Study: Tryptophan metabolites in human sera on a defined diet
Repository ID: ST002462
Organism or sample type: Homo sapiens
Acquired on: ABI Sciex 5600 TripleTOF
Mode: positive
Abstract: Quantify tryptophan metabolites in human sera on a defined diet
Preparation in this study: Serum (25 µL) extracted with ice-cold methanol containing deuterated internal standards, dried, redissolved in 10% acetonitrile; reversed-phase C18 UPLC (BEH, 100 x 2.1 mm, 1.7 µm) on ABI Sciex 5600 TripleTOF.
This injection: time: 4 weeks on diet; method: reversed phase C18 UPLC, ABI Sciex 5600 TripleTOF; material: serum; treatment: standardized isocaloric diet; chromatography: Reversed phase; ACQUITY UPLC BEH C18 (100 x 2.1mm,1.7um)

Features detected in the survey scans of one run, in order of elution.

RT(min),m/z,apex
0.12,384.349,3.5e2
0.12,391.334,3.0e2
0.12,111.054,1.3e2
0.12,101.949,1.3e2
0.12,283.298,1.1e2
0.19,354.365,3.5e2
0.19,297.293,3.2e2
0.19,162.014,2.7e2
0.19,279.130,2.5e2
0.19,217.887,1.9e2
0.19,191.047,1.5e2
0.19,137.077,1.5e2
0.19,224.095,1.4e2
0.19,155.017,1.3e2
0.19,176.948,1.1e2
0.19,197.924,8.6e1
0.27,123.066,3.3e2
0.27,258.918,2.7e2
0.27,128.077,2.7e2
0.27,465.504,2.6e2
0.27,212.905,2.1e2
0.27,195.971,2.1e2
0.27,141.178,2.1e2
0.27,184.116,2.0e2
0.27,155.098,1.8e2
0.27,151.938,1.6e2
0.27,127.160,1.5e2
0.27,281.085,1.3e2
0.27,270.311,1.2e2
0.27,279.191,1.1e2
0.27,185.947,1.1e2
0.27,247.920,1.0e2
0.27,143.004,8.5e1
0.27,149.968,7.2e1
0.27,144.998,6.7e1
0.27,188.959,5.4e1
0.31,199.131,1.1e2
0.31,115.049,8.4e1
0.31,355.153,7.7e1
0.35,206.045,3.1e2
